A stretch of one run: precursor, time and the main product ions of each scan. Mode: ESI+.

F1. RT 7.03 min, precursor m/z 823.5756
<pre>
[819.5578,8]
[819.6290,11]
[820.5497,6]
[820.6264,7]
[821.5535,16]
[823.5755,1000]
</pre>

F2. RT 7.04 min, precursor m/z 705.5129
<pre>
[83.0838,6]
[89.0582,6]
[90.0588,6]
[133.0859,14]
[183.2118,7]
[283.2711,6]
[285.2773,7]
[701.4496,9]
[701.5588,6]
[701.9515,28]
[702.4591,30]
[702.5327,11]
[702.9571,9]
[703.4984,48]
[705.5124,1000]
</pre>

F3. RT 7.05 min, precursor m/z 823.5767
<pre>
[819.5562,7]
[819.6243,18]
[820.5423,7]
[820.6284,8]
[821.5632,8]
[823.5763,1000]
</pre>

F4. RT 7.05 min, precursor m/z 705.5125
<pre>
[89.0584,10]
[133.0896,10]
[156.1030,5]
[177.1102,9]
[183.2059,5]
[215.1268,7]
[255.1343,5]
[283.2633,12]
[583.3654,6]
[701.4509,10]
[701.9520,34]
[702.4507,20]
[702.9564,23]
[703.5010,30]
[705.5130,1000]
</pre>

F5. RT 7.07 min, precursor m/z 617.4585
<pre>
[133.0872,31]
[243.9401,48]
[245.9341,72]
[247.9317,41]
[267.9420,62]
[287.9467,47]
[331.9557,84]
[351.9609,36]
[393.9688,57]
[413.9726,44]
[415.9739,33]
[455.9857,44]
[475.9939,51]
[477.9949,54]
[540.0053,174]
[558.0175,67]
[615.4498,34]
[617.4595,1000]
</pre>

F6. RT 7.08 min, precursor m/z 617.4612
<pre>
[133.0856,26]
[245.9371,40]
[267.9401,26]
[274.9306,26]
[287.9464,45]
[289.9424,34]
[331.9544,49]
[351.9620,25]
[393.9715,35]
[413.9731,34]
[455.9902,25]
[475.9911,41]
[477.9854,47]
[540.0081,100]
[558.0176,38]
[613.9002,25]
[615.4383,39]
[617.4590,1000]
</pre>

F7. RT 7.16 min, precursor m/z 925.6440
<pre>
[89.0596,17]
[133.0853,6]
[183.2145,5]
[197.1214,5]
[307.2733,6]
[867.5917,6]
[921.5457,8]
[921.6890,19]
[922.0214,21]
[922.6703,12]
[922.6904,13]
[923.6231,25]
[925.6431,1000]
</pre>

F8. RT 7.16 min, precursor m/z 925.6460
<pre>
[309.2785,8]
[921.6068,9]
[921.6805,32]
[922.0089,18]
[922.5933,7]
[922.6970,9]
[923.0045,5]
[923.6152,15]
[923.7038,8]
[925.6436,1000]
</pre>

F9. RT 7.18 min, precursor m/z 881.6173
<pre>
[877.5825,10]
[877.6689,22]
[878.0580,6]
[878.5881,8]
[878.6703,10]
[879.5045,8]
[879.5930,20]
[881.6174,1000]
</pre>

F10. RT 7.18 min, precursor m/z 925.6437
<pre>
[89.0575,10]
[867.5991,9]
[921.5967,8]
[921.6412,5]
[921.6979,23]
[922.0173,23]
[922.5730,6]
[922.6127,14]
[922.6974,12]
[923.0428,7]
[923.6244,23]
[925.6429,1000]
</pre>

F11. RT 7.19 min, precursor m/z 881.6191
<pre>
[877.6675,22]
[878.5586,5]
[878.6683,16]
[879.5962,19]
[881.6180,1000]
</pre>

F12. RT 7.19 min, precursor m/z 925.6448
<pre>
[89.0596,9]
[868.6011,6]
[921.5090,5]
[921.6936,23]
[922.0094,12]
[922.5952,6]
[922.6984,15]
[923.6277,26]
[925.6446,1000]
</pre>

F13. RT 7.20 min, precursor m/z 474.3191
<pre>
[85.0996,50]
[89.0584,117]
[95.0868,25]
[103.0752,35]
[133.0836,64]
[147.1009,29]
[177.1114,95]
[183.2116,27]
[195.1147,29]
[227.2358,22]
[271.2585,32]
[371.2327,29]
[471.3265,129]
[471.3657,456]
[471.8020,51]
[472.3683,226]
[472.8070,27]
[474.3177,1000]
</pre>

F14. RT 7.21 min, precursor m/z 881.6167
<pre>
[133.0856,7]
[877.5613,7]
[877.6650,27]
[878.5931,7]
[878.6627,9]
[879.5877,17]
[881.6172,1000]
</pre>

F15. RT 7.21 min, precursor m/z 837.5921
<pre>
[651.5342,9]
[653.5424,6]
[779.5475,7]
[833.5815,7]
[833.6351,15]
[834.5423,7]
[834.6011,6]
[835.5780,17]
[837.5917,1000]
</pre>

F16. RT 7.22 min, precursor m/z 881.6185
<pre>
[215.1258,8]
[877.6715,26]
[878.6627,12]
[879.6105,14]
[879.6597,7]
[881.6179,1000]
</pre>

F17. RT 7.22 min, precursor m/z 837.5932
<pre>
[651.5334,17]
[833.5636,10]
[833.6458,12]
[834.0290,5]
[834.4811,8]
[834.5200,7]
[834.6375,7]
[835.4924,5]
[835.5958,11]
[837.5907,1000]
</pre>

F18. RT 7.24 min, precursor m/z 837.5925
<pre>
[651.5302,7]
[833.5497,8]
[833.6411,18]
[834.5200,12]
[834.5779,5]
[834.6379,12]
[835.5807,16]
[837.5923,1000]
</pre>

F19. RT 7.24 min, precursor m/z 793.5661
<pre>
[133.0823,8]
[789.4873,6]
[789.5140,7]
[789.6172,15]
[789.9850,7]
[790.0177,12]
[790.4371,6]
[790.5031,19]
[790.6241,8]
[791.4919,8]
[791.5447,32]
[793.5634,1000]
</pre>

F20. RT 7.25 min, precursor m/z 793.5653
<pre>
[789.5047,16]
[789.6160,14]
[790.0165,9]
[790.5363,11]
[790.6083,6]
[791.0046,6]
[791.4976,8]
[791.5490,20]
[791.6228,7]
[793.5650,1000]
</pre>

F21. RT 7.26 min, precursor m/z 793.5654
<pre>
[133.0877,6]
[789.4536,6]
[789.4968,8]
[789.6075,12]
[790.0047,7]
[790.4769,6]
[790.5260,11]
[790.6223,8]
[791.5398,14]
[793.5649,1000]
</pre>

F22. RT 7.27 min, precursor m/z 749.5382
<pre>
[89.0566,8]
[133.0865,12]
[283.2632,6]
[380.3264,9]
[745.4815,16]
[745.9825,24]
[746.4860,26]
[746.5750,7]
[746.9711,5]
[747.3924,5]
[747.5247,25]
[749.5388,1000]
</pre>

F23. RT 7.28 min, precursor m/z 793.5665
<pre>
[789.4285,6]
[789.5038,8]
[789.6152,16]
[790.5100,10]
[790.6204,13]
[791.5509,17]
[793.5651,1000]
</pre>

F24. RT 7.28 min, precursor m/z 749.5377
<pre>
[380.3135,7]
[745.4780,11]
[745.9768,30]
[746.4955,15]
[746.5945,6]
[747.5146,20]
[749.5381,1000]
</pre>

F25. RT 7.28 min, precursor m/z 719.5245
<pre>
[81.0388,11]
[89.0575,26]
[133.0864,12]
[179.1262,11]
[215.1323,11]
[227.1356,10]
[283.2662,12]
[293.2176,14]
[347.1978,12]
[350.3127,12]
[414.2180,11]
[443.3326,14]
[698.5441,11]
[716.4797,35]
[716.5549,11]
[717.5004,84]
[717.9618,14]
[719.5278,1000]
</pre>

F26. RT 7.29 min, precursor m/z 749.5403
<pre>
[745.4788,5]
[745.6049,7]
[745.9871,16]
[746.4164,8]
[746.4867,8]
[746.5862,7]
[746.9834,7]
[747.5061,20]
[749.5387,1000]
</pre>

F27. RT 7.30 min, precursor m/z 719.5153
<pre>
[89.0607,14]
[113.1323,9]
[133.0887,15]
[175.1000,9]
[177.1124,11]
[178.1208,13]
[265.1669,9]
[283.2615,14]
[284.2695,9]
[350.3186,12]
[463.2492,11]
[715.4745,9]
[716.5594,11]
[716.9584,10]
[717.4706,35]
[717.5097,53]
[717.9410,17]
[719.5205,1000]
</pre>

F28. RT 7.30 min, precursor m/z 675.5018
<pre>
[89.0544,14]
[117.0893,13]
[177.1146,20]
[259.1499,14]
[261.1293,14]
[263.2307,12]
[287.1432,11]
[366.2470,12]
[415.2491,13]
[599.4404,15]
[671.9188,14]
[672.4316,111]
[672.5443,20]
[672.9442,40]
[673.4243,25]
[673.4791,51]
[673.9490,15]
[675.5001,1000]
</pre>

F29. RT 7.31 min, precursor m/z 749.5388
<pre>
[745.9793,15]
[746.4923,10]
[746.5914,7]
[746.6235,5]
[746.9874,5]
[747.4851,14]
[747.5233,17]
[749.5376,1000]
</pre>

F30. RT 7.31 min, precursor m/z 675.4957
<pre>
[113.1335,13]
[177.1120,9]
[188.1048,12]
[285.2705,14]
[323.2594,13]
[405.2354,12]
[421.2369,9]
[467.3069,10]
[512.4371,11]
[579.5571,10]
[652.4561,10]
[672.3846,10]
[672.4366,33]
[672.5052,22]
[672.9363,43]
[673.4350,30]
[673.4871,30]
[675.4974,1000]
</pre>

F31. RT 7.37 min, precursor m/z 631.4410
<pre>
[80.0530,8]
[89.0577,17]
[133.0917,12]
[177.1097,7]
[183.2081,7]
[231.1889,7]
[244.1639,7]
[257.2466,6]
[285.2774,11]
[343.3456,6]
[375.1966,13]
[610.4672,7]
[611.4604,9]
[628.4005,34]
[628.5024,10]
[628.9153,17]
[629.4456,33]
[631.4421,1000]
</pre>

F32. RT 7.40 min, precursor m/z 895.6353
<pre>
[293.2106,7]
[307.2639,8]
[372.4008,7]
[431.2812,8]
[440.2272,7]
[738.4724,8]
[837.6019,11]
[891.5292,9]
[891.5813,18]
[891.6392,8]
[891.6894,18]
[892.5187,8]
[892.5841,9]
[892.6385,12]
[892.6865,14]
[893.6152,38]
[894.0742,9]
[895.6316,1000]
</pre>

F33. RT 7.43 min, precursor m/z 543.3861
<pre>
[85.0993,8]
[89.0582,12]
[177.1122,5]
[213.1102,6]
[227.2344,6]
[235.1554,7]
[264.7026,5]
[283.2714,7]
[284.2638,6]
[287.1554,6]
[481.3464,5]
[537.3835,8]
[540.3548,55]
[540.8576,68]
[541.3538,25]
[541.3949,19]
[541.8593,6]
[543.3866,1000]
</pre>

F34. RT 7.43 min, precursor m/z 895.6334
<pre>
[184.0744,8]
[226.0660,7]
[309.2731,7]
[311.2968,14]
[321.2418,11]
[553.2961,7]
[837.5897,7]
[891.3672,7]
[891.5612,22]
[891.6813,20]
[892.0539,36]
[892.5774,41]
[892.6585,12]
[893.0606,9]
[893.5453,18]
[893.6313,35]
[893.7010,15]
[895.6313,1000]
</pre>

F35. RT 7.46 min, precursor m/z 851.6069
<pre>
[167.1100,6]
[311.3079,14]
[349.2947,6]
[411.3051,9]
[493.2924,7]
[675.3663,7]
[793.5542,9]
[845.9318,6]
[847.2125,7]
[847.5595,22]
[847.6375,10]
[847.6895,7]
[848.0319,23]
[848.5542,22]
[848.6506,10]
[849.0496,14]
[849.5724,19]
[851.6068,1000]
</pre>

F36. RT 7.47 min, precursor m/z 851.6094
<pre>
[84.0982,6]
[133.0863,6]
[177.1123,15]
[233.1464,6]
[311.2936,25]
[312.3029,9]
[445.2453,6]
[789.5336,6]
[847.5294,63]
[847.6193,8]
[847.6553,11]
[848.0336,93]
[848.5361,30]
[849.0248,11]
[849.5244,18]
[849.5917,28]
[850.0358,9]
[851.6072,1000]
</pre>

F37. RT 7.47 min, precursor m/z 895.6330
<pre>
[89.0606,15]
[184.0693,13]
[259.1558,7]
[311.2974,18]
[314.2766,7]
[411.3246,9]
[473.2755,6]
[617.0554,7]
[691.3821,7]
[891.5566,96]
[891.6927,21]
[892.0612,130]
[892.5663,81]
[892.6858,15]
[893.0626,39]
[893.6023,33]
[894.0576,15]
[895.6370,1000]
</pre>

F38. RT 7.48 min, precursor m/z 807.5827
<pre>
[184.0751,18]
[215.1296,11]
[311.2982,17]
[336.2591,5]
[376.3391,5]
[493.3296,6]
[803.4918,14]
[803.5352,16]
[803.6119,14]
[803.6431,12]
[803.6903,12]
[804.0195,24]
[804.5084,19]
[804.5750,11]
[805.0209,11]
[805.5609,33]
[805.9964,6]
[807.5807,1000]
</pre>

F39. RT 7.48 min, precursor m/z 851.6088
<pre>
[87.0408,7]
[127.1493,7]
[167.1030,11]
[175.1526,7]
[193.0008,7]
[211.0941,7]
[311.2930,24]
[847.0381,7]
[847.5327,100]
[847.6595,13]
[848.0325,136]
[848.5341,78]
[848.6363,20]
[849.0380,17]
[849.5324,33]
[849.5870,27]
[850.0436,12]
[851.6071,1000]
</pre>

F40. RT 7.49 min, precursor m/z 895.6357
<pre>
[131.0719,6]
[133.0860,6]
[177.1111,7]
[184.0708,16]
[311.2900,13]
[377.2185,7]
[440.3609,6]
[630.4511,6]
[763.4286,6]
[864.7509,6]
[891.5600,78]
[891.6772,23]
[892.0602,99]
[892.5594,52]
[893.0622,21]
[893.5613,14]
[893.6255,20]
[895.6339,1000]
</pre>

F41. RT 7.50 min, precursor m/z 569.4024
<pre>
[85.1005,14]
[89.0576,20]
[103.0749,27]
[133.0849,29]
[177.1135,28]
[183.2148,19]
[227.2335,22]
[271.2619,35]
[285.2749,17]
[311.3001,27]
[312.2969,25]
[315.2943,18]
[551.4495,14]
[566.8779,20]
[567.2772,16]
[567.3727,31]
[567.3942,36]
[569.3942,1000]
</pre>

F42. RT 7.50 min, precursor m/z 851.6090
<pre>
[133.0868,10]
[311.2961,23]
[589.4730,7]
[825.5008,8]
[847.5358,131]
[847.6572,21]
[848.0353,172]
[848.5417,62]
[849.0370,47]
[849.4999,10]
[849.5480,27]
[849.5947,30]
[850.0629,8]
[851.6071,1000]
</pre>

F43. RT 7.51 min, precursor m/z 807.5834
<pre>
[89.0579,10]
[133.0883,11]
[184.0757,9]
[265.1683,13]
[311.2959,38]
[312.2982,9]
[619.5281,7]
[803.5064,93]
[803.6295,29]
[804.0085,162]
[804.5140,79]
[804.6254,7]
[805.0062,49]
[805.5103,23]
[805.5621,38]
[805.9684,10]
[806.0285,7]
[807.5804,1000]
</pre>

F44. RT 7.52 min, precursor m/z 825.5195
<pre>
[117.0888,55]
[133.0845,90]
[201.1369,41]
[221.1358,39]
[311.2932,203]
[312.2975,119]
[315.2889,53]
[373.3397,43]
[423.3646,55]
[483.3287,39]
[496.3398,42]
[804.4839,39]
[821.5707,534]
[822.5849,452]
[823.0444,157]
[823.5865,457]
[823.8953,43]
[825.5199,1000]
</pre>

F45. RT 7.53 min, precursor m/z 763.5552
<pre>
[133.0900,13]
[146.0959,11]
[184.0752,8]
[221.1386,13]
[311.2979,47]
[402.3058,8]
[445.2750,8]
[745.5273,8]
[759.4846,44]
[759.6017,8]
[759.8134,9]
[759.9781,60]
[760.4851,64]
[760.5893,11]
[760.9823,20]
[761.4332,13]
[761.5364,35]
[763.5550,1000]
</pre>

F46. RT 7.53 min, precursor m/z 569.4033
<pre>
[89.0604,42]
[103.0729,15]
[133.0853,22]
[184.1056,14]
[241.2529,14]
[271.2592,13]
[276.1585,16]
[311.2919,15]
[387.3596,16]
[512.4437,13]
[527.9288,13]
[551.4512,56]
[566.3280,14]
[566.4426,15]
[566.8727,17]
[567.3634,31]
[567.3973,53]
[569.3963,1000]
</pre>

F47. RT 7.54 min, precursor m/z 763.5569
<pre>
[165.0944,8]
[169.0999,7]
[311.2951,43]
[759.4782,94]
[759.6030,10]
[759.9810,176]
[760.4847,102]
[760.6127,9]
[760.9811,55]
[761.4968,40]
[761.5435,40]
[761.9664,18]
[763.5546,1000]
</pre>

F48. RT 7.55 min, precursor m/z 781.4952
<pre>
[89.0573,56]
[133.0860,82]
[186.1211,37]
[243.1273,34]
[285.2850,58]
[309.2825,44]
[311.2968,275]
[312.2986,106]
[315.3009,37]
[395.3633,38]
[777.5491,430]
[777.9816,38]
[778.4665,50]
[778.5683,514]
[779.0084,283]
[779.5223,302]
[779.6856,45]
[781.4935,1000]
</pre>

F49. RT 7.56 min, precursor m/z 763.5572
<pre>
[201.1274,9]
[311.2966,42]
[312.3031,11]
[537.2872,9]
[540.4583,10]
[599.8004,8]
[737.9634,8]
[759.4785,89]
[759.9797,185]
[760.4812,109]
[760.6068,15]
[760.9785,35]
[761.4039,11]
[761.4818,19]
[761.5291,35]
[761.9872,18]
[763.5545,1000]
</pre>

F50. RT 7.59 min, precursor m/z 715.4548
<pre>
[89.0575,48]
[133.0860,87]
[149.0620,34]
[177.1085,53]
[213.2271,34]
[236.1792,38]
[311.2970,236]
[312.3027,59]
[315.2859,51]
[316.2911,36]
[347.2171,36]
[704.9537,55]
[712.4412,45]
[712.5173,58]
[712.9735,223]
[713.4128,66]
[713.4711,194]
[715.4548,1000]
</pre>

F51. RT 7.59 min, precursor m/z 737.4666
<pre>
[89.0589,38]
[131.1075,43]
[133.0865,71]
[199.1276,41]
[221.1398,50]
[284.1248,28]
[311.2950,192]
[312.2943,43]
[329.2969,50]
[373.3263,30]
[393.3065,28]
[439.2709,26]
[733.5416,289]
[734.5315,297]
[734.9846,144]
[735.4992,254]
[735.6862,31]
[737.4711,1000]
</pre>

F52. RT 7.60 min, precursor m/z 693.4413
<pre>
[89.0605,90]
[117.0886,42]
[127.1487,42]
[133.0892,108]
[139.1092,40]
[177.1052,61]
[285.2763,43]
[311.2971,154]
[329.3027,40]
[658.4283,46]
[682.9511,45]
[689.5053,133]
[690.5087,339]
[690.6398,36]
[690.9486,123]
[691.4863,244]
[691.9229,46]
[693.4450,1000]
</pre>

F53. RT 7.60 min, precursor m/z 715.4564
<pre>
[89.0607,30]
[133.0866,36]
[144.0918,33]
[147.1005,27]
[199.1188,42]
[299.2993,26]
[311.2936,227]
[312.2947,40]
[679.4316,25]
[711.4864,54]
[711.9577,32]
[712.3188,31]
[712.4478,62]
[712.5383,36]
[712.9748,101]
[713.4638,115]
[713.5387,27]
[715.4533,1000]
</pre>

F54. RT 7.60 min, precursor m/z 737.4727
<pre>
[89.0594,87]
[97.1034,61]
[133.0844,98]
[167.1017,54]
[213.1021,52]
[235.1522,50]
[271.2612,55]
[311.2952,112]
[312.3015,61]
[417.2525,52]
[726.4694,65]
[733.5380,449]
[734.5204,375]
[734.6584,52]
[734.9943,229]
[735.4924,279]
[735.5414,251]
[737.4658,1000]
</pre>

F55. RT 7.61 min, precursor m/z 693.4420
<pre>
[85.0991,34]
[89.0607,55]
[131.1031,55]
[133.0862,40]
[177.1106,53]
[181.0867,25]
[215.1264,32]
[271.2616,32]
[311.2947,177]
[312.2948,32]
[315.2858,29]
[453.3137,32]
[682.9477,60]
[689.5140,107]
[690.5140,252]
[690.9688,210]
[691.4689,265]
[693.4432,1000]
</pre>

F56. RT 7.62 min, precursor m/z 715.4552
<pre>
[87.0459,35]
[89.0583,64]
[131.1126,40]
[133.0871,65]
[147.1033,37]
[177.1111,35]
[221.1404,39]
[285.2822,76]
[311.2963,233]
[321.2391,52]
[325.2734,51]
[500.3210,38]
[544.3785,42]
[704.9608,71]
[712.4465,38]
[712.9745,239]
[713.4808,244]
[715.4530,1000]
</pre>

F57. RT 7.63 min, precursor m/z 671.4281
<pre>
[117.0873,49]
[147.0802,37]
[177.1122,27]
[188.1012,27]
[199.1168,31]
[221.1332,42]
[233.1721,64]
[309.1862,44]
[311.2951,339]
[312.2967,96]
[353.2158,34]
[505.3010,28]
[667.4731,31]
[668.4140,68]
[668.4512,64]
[668.9443,73]
[669.4571,140]
[671.4308,1000]
</pre>

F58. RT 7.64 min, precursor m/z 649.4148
<pre>
[85.1001,41]
[89.0586,49]
[115.0787,42]
[117.0928,184]
[133.0852,52]
[175.1336,253]
[233.1767,87]
[311.2944,220]
[312.3055,45]
[349.2593,55]
[638.9210,41]
[645.4888,52]
[646.4577,193]
[646.4936,297]
[646.9427,65]
[647.4150,117]
[647.4572,145]
[649.4185,1000]
</pre>

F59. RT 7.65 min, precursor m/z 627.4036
<pre>
[89.0585,43]
[117.0899,44]
[133.0881,44]
[210.1154,44]
[227.2380,38]
[311.2934,192]
[312.2944,38]
[415.9891,40]
[421.3595,36]
[616.4268,37]
[623.0306,41]
[624.0370,431]
[624.4056,47]
[624.9190,78]
[625.0351,73]
[625.3845,54]
[625.4263,98]
[627.4055,1000]
</pre>

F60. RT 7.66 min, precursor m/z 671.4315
<pre>
[89.0587,85]
[103.0752,71]
[177.1087,65]
[254.1386,52]
[302.2137,55]
[311.2964,310]
[312.3011,67]
[353.2306,62]
[483.3364,51]
[614.8796,48]
[615.4336,58]
[652.4269,48]
[668.4608,239]
[668.5195,61]
[668.7399,49]
[668.9574,195]
[669.4539,213]
[671.4365,1000]
</pre>
